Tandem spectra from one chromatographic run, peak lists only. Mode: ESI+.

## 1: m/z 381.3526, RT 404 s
strong (>30%): 197.1385 215.2250 243.1730 261.1893
medium (5-30%): 161.1698 163.1783 171.2178 173.2027 179.2110 181.1623 183.0805 187.2041 199.1518 201.1444 221.2034 225.1492 231.1483 233.1954 275.2051 279.1653 293.2216 363.2455

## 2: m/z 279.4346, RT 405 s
strong (>30%): 149.1047 205.1269 219.1386
medium (5-30%): 201.1197 215.1892 261.0906
weak (<5%): 167.0232 202.0858 223.1794 233.1795 244.3039 256.1991 261.2897

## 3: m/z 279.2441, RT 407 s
strong (>30%): 149.1148 219.1218
medium (5-30%): 201.1136 205.1490
weak (<5%): 204.8401 233.2728 243.0857 261.1667

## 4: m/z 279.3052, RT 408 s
strong (>30%): 149.1646 205.0875 219.1195
medium (5-30%): 191.0787 201.1257 261.1306
weak (<5%): 150.1483 187.1165 225.1172 243.2108 260.1483 261.2188

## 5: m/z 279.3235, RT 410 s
strong (>30%): 149.1047 205.1818 219.0943
medium (5-30%): 201.0895
weak (<5%): 223.2171 233.1810 243.2109 276.9918

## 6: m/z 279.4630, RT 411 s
strong (>30%): 149.1242 219.1338
medium (5-30%): 201.1493 204.8047 205.1140
weak (<5%): 223.0565 251.1480 261.1492

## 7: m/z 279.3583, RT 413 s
strong (>30%): 149.1216 205.1284 219.1283
medium (5-30%): 201.1349 220.1794 243.1271 261.2084
weak (<5%): 163.1157 167.2089 173.1792 187.0857 202.1481 223.0953 236.9920

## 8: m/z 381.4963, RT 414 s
strong (>30%): 181.2138 197.1906 215.1327 243.1423 261.1775 275.2059
medium (5-30%): 149.1895 159.2008 161.1984 173.1096 179.1371 182.2031 187.1703 199.1704 200.1042 201.1980 205.1198 225.1388 233.1797 247.2422 293.1201 363.2316

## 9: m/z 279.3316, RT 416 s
strong (>30%): 149.1515 205.1092 219.1394
medium (5-30%): 201.1283 261.2168
weak (<5%): 167.1373 191.1996 197.2108 214.9297 243.1171 257.1481 260.1796

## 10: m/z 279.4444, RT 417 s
strong (>30%): 149.1166 205.1605 219.1232
medium (5-30%): 169.0547 201.1782 204.7662
weak (<5%): 242.9997 243.2018 261.1798

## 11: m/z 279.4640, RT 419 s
strong (>30%): 149.1341 219.1315
medium (5-30%): 201.0147 205.1513
weak (<5%): 145.1484 187.1171 201.2211 207.1181 225.2418 233.1823

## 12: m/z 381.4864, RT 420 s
strong (>30%): 197.1322 215.1984 243.1848 261.1612 275.1718 293.2041
medium (5-30%): 149.1967 161.1394 163.1813 165.1482 169.1962 179.1880 181.1425 187.1708 199.1894 201.1683 205.1657 225.2352 229.1629 233.1742 247.1565 331.1446

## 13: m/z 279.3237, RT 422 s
strong (>30%): 149.1775 205.1364 219.1467
medium (5-30%): 167.0635 201.2345
weak (<5%): 206.1795 209.0544 215.1519 233.1517 243.1911 261.0924

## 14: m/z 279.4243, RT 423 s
strong (>30%): 149.0845 219.1436
medium (5-30%): 201.1019 205.1947
weak (<5%): 159.0222 191.1320 202.1790 206.2128 215.1788 222.1794 223.0832 233.0535 237.2419 247.2733 251.1709 261.2107

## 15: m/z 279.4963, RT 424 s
strong (>30%): 149.0844 219.1423
medium (5-30%): 201.0611 201.2456 205.1330
weak (<5%): 125.0857 150.1789 203.2111 223.2380 243.1739 251.2101 261.2722

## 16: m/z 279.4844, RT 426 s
strong (>30%): 149.1235 219.1274
medium (5-30%): 201.1101 205.1135
weak (<5%): 95.1170 167.0668 191.0500 215.1542 223.2026 243.0947 255.8982 261.2401 273.8671

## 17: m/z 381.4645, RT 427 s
strong (>30%): 197.1702 215.1662 243.2000 261.1894 275.2038
medium (5-30%): 169.1938 171.1875 172.1958 173.1661 179.2133 181.1333 183.1246 187.1460 199.2118 201.1700 205.1328 217.0413 225.2208 233.2188 247.2223 293.2818 363.3081

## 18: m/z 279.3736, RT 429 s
strong (>30%): 149.1131 219.1334
medium (5-30%): 201.1473 205.1669 261.1766
weak (<5%): 167.0348 187.1201 197.0855

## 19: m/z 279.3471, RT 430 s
strong (>30%): 149.1200 219.1353
medium (5-30%): 201.1243 205.1232 261.0744
weak (<5%): 175.1794 191.1411 215.1700 223.0535 233.1484 243.1780 251.0846 261.2056

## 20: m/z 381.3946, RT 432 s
strong (>30%): 181.1743 197.1750 215.1758 243.1399 261.2201
medium (5-30%): 143.1317 159.1311 163.0990 165.2117 169.1456 173.1688 175.2280 187.1939 199.1442 201.1415 205.2081 217.2079 225.1178 229.1755 275.1706 293.2316 363.3313

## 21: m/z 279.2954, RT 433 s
strong (>30%): 149.1086 219.1061
medium (5-30%): 191.0232 201.1263 205.1413
weak (<5%): 204.8931 223.2109 236.2106 261.2110

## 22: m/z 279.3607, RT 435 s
strong (>30%): 149.1225 205.1788 219.1417
medium (5-30%): 201.1054 204.1817 204.8132
weak (<5%): 166.9910 171.1484 215.0853 233.1887 261.1039

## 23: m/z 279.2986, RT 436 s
strong (>30%): 149.1426 205.0950 219.1357
medium (5-30%): 201.1016 215.1396 261.1227
weak (<5%): 165.0850 167.1476 191.1061 223.2106 243.2420

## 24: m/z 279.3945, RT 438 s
strong (>30%): 149.1046 219.1311
medium (5-30%): 201.1156 205.1639
weak (<5%): 153.1483 191.1794 223.1780 261.1944

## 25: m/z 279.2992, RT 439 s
strong (>30%): 149.1161 219.1284
medium (5-30%): 167.0544 201.1629 205.1039
weak (<5%): 163.0541 165.1478 191.0229 193.0234 223.2229 260.3268 261.2783

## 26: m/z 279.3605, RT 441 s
strong (>30%): 149.1065 201.0990 219.1221
medium (5-30%): 205.1370 215.2109
weak (<5%): 203.9943 223.1478 251.1168 261.2981

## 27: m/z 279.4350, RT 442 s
strong (>30%): 149.1472 219.1127
medium (5-30%): 201.1165 205.0977 261.2537
weak (<5%): 167.0652 173.0859 220.1324 223.1863 243.2419

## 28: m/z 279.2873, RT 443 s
strong (>30%): 149.1075 219.1217
medium (5-30%): 201.1425 205.1621 261.1400
weak (<5%): 147.0886 173.0857 190.9953 215.2418 221.1792 229.9923 243.1816

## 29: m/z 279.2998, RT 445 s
strong (>30%): 149.1203 205.1439 219.1157
medium (5-30%): 201.1669 243.2693
weak (<5%): 220.0233 223.2814 251.1480 255.9921 262.1797

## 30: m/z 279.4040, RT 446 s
strong (>30%): 149.1277 219.1225
medium (5-30%): 150.0857 201.1027 205.1176 243.1364 261.0262 261.2668
weak (<5%): 169.1481 173.1797 189.0222 191.0851 220.0545 223.0940 225.2734 233.1161 237.2743

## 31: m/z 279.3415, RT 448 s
strong (>30%): 149.1415 219.1244
medium (5-30%): 201.1488 205.1474 223.2108 261.2437
weak (<5%): 146.1790 172.1794 194.1792 202.0851 215.2415 237.0857 251.1799 263.1165

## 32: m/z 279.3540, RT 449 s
strong (>30%): 149.1332 205.1570 219.1158
medium (5-30%): 201.1216
weak (<5%): 177.0854 197.0848 202.1476 222.9729 251.2420

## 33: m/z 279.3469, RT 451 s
strong (>30%): 149.1236 205.1138 219.1533
medium (5-30%): 201.0828 215.1621 261.2255
weak (<5%): 203.7955 204.2107 217.1789 223.1450 223.2586 261.0255 268.9288

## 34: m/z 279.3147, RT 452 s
strong (>30%): 149.1412 205.1373 219.1114
medium (5-30%): 201.0874
weak (<5%): 167.0792 199.2105 233.0857 247.1165 251.0544 261.0455 263.1165

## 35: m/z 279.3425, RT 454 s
strong (>30%): 149.0997 219.1330
medium (5-30%): 201.0541 205.0659 205.2023
weak (<5%): 167.1793 171.1478 173.1172 202.1026 215.0968 220.1483 225.2299 233.2300 237.1482 238.0234 243.1690 261.2097

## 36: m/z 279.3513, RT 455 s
strong (>30%): 149.1343 205.1365 219.1061
medium (5-30%): 167.1600 167.9022 201.1669 204.8058 218.2421 261.0435
weak (<5%): 197.1483 215.2458 220.1798 223.0531

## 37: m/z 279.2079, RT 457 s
strong (>30%): 149.1018 205.0798 219.1496
medium (5-30%): 191.1279 201.1361 205.2537 243.3041 261.1322

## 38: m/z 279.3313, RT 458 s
strong (>30%): 149.1366 205.1124 219.1315
medium (5-30%): 201.1800 203.9005 261.2349
weak (<5%): 171.8222 175.1797 189.1157 243.1171

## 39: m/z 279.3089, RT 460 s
strong (>30%): 149.1033 201.0997 205.1678 219.1116
medium (5-30%): 191.1179
weak (<5%): 153.1791 163.0236 168.0858 176.0219 195.1480 215.1171 233.1486 237.9917

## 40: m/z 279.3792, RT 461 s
strong (>30%): 149.1069 205.1258 219.1140
medium (5-30%): 191.1300 201.1098 223.1279
weak (<5%): 163.1166 168.1156 181.0855 215.1789 260.9909 261.2465

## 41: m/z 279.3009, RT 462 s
strong (>30%): 149.1400 205.0948 219.0910
medium (5-30%): 201.0376 215.1445
weak (<5%): 195.2421 223.0846 261.1791

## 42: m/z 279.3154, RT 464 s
strong (>30%): 149.1126 205.0933 219.1444
medium (5-30%): 201.0918 223.1414
weak (<5%): 167.1305 187.1483 191.2414 214.9916 215.2223 232.2419 250.9603 256.0544

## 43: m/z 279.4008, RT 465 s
strong (>30%): 149.1284 205.1658 219.1304
medium (5-30%): 150.1479 201.1603 243.2057
weak (<5%): 187.1791 215.1170 261.2732 264.2404

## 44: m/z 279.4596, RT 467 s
strong (>30%): 149.1329 219.1184
medium (5-30%): 201.1521 205.1443
weak (<5%): 204.1806 215.1791 223.2229 233.1483 240.9609 243.0965 251.1167 261.2720 271.3357

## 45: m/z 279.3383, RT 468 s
strong (>30%): 149.1193 219.1689
medium (5-30%): 171.1914 201.0677 205.1807 261.1483
weak (<5%): 167.1414 169.2108 191.2129 204.8085 263.0855

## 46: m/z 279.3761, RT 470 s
strong (>30%): 149.1151 219.1295
medium (5-30%): 201.0934 205.0744
weak (<5%): 175.1792 205.2365 223.1286 247.1482 254.9296 261.0546

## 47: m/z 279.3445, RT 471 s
strong (>30%): 149.1141 219.1216
medium (5-30%): 201.0892 205.1178 223.1870
weak (<5%): 204.7841 220.2232 221.1173 242.1482 243.1483 261.1023

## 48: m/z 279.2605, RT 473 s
strong (>30%): 149.1111 205.1762 219.1417
medium (5-30%): 201.1511
weak (<5%): 141.1166 163.1962 167.1797 171.1484 187.1790 191.1473 197.2105 204.1840 207.0865 215.2730 223.2415 228.0854 260.1171 261.2708

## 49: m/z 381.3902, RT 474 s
strong (>30%): 181.1735 197.2098 215.2000 225.1286 243.1485 261.1681 275.1678
medium (5-30%): 129.1328 163.1602 169.1653 173.1539 179.1077 187.2223 199.1827 201.1951 205.1677 229.2176 233.2181 247.1679 279.2503 293.2161 363.2515

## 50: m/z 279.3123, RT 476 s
strong (>30%): 149.1254 219.1068
medium (5-30%): 189.1484 201.1142 205.1413 243.1484 250.9920
weak (<5%): 159.1161 172.9924 187.2104 199.1163 261.1790

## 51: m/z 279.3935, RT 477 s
strong (>30%): 149.1136 205.1313 219.1116
medium (5-30%): 201.1524 215.0857 233.1794 243.1494
weak (<5%): 173.1800 191.1510 242.2423 261.2731

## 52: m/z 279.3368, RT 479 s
strong (>30%): 149.1102 205.1612 219.1368
medium (5-30%): 167.2106 201.0712 204.7993
weak (<5%): 191.0856 215.2037 220.1172 233.0853 243.2939 251.1172 261.1796

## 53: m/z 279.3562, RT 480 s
strong (>30%): 149.1330 219.1132
medium (5-30%): 201.1308 205.1323 243.1647
weak (<5%): 163.1166 191.0536 261.1796

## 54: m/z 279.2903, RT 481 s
strong (>30%): 149.1115 219.1299
medium (5-30%): 167.1364 201.1011 205.1769
weak (<5%): 173.2001 191.2421 203.1483 215.2371 221.2421 256.0857

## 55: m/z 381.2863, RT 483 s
strong (>30%): 197.2169 201.1990 215.1938 225.1447 243.1439 261.1586
medium (5-30%): 143.1816 145.1687 161.2007 169.1790 171.1629 173.1945 181.1753 187.2210 199.2173 205.1224 217.1385 229.1771 233.1745 275.1312 349.3046 363.2695

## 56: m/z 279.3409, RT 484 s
strong (>30%): 149.1258 205.1046 219.1258
medium (5-30%): 201.1243 261.1409
weak (<5%): 189.1796 209.1490 223.1482 243.2110

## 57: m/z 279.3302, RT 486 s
strong (>30%): 149.1378 205.1255 219.1151
medium (5-30%): 201.0987 215.1604 261.1219
weak (<5%): 167.1790 223.2043 243.2108

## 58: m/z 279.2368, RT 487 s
strong (>30%): 149.1095 219.1435
medium (5-30%): 201.1279 205.1458 243.1232 261.1497
weak (<5%): 183.2108 199.1482 215.1757 221.1787

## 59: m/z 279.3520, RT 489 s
strong (>30%): 149.1117 205.1646 219.1399
medium (5-30%): 201.1057 204.8811
weak (<5%): 130.1171 167.0853 207.0231 215.0234 222.2104 233.1799 237.9604 243.2314 261.0858

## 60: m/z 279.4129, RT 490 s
strong (>30%): 149.1526 205.1412 219.1435
medium (5-30%): 201.0535 223.2363
weak (<5%): 173.1974 190.9918 191.2200 201.2283 215.2102

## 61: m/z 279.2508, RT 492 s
strong (>30%): 149.1243 219.1183
medium (5-30%): 201.1756 205.1387 223.2108
weak (<5%): 147.1796 159.1799 215.1480 225.1784 243.2319 261.1196

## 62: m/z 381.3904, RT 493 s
strong (>30%): 181.1654 197.2176 215.1995 225.1540 243.1653 261.1601
medium (5-30%): 159.1985 161.1412 169.1580 173.1067 187.2176 199.1898 201.2165 205.1508 217.1469 219.2108 229.2662 247.1965 275.1745 279.2053 293.2137 363.2327

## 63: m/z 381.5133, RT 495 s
strong (>30%): 197.2071 215.1752 225.1511 243.1516 261.1713 275.1923
medium (5-30%): 159.1951 161.1494 163.1317 165.2099 169.2153 173.1877 181.1907 187.1607 199.1790 201.1741 217.1558 219.2554 233.1682 257.2288 265.2420 293.2300

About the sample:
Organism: Chlosyne lacinia
Preparation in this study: Freeze-dried samples extracted with MeOH:H2O 7:3 with hydrocortisone internal standard; C18 column, water/acetonitrile with 0.1% formic acid gradient; Bruker amaZon SL ion trap, positive mode.
Extract: methanol:water 7:3
Material: larvae
Method: positive mode, ion trap
Data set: C.lacinia e T. diversifolia
Tags: LC-MS, Chlosyne lacinia, Tithonia diversifolia
Repository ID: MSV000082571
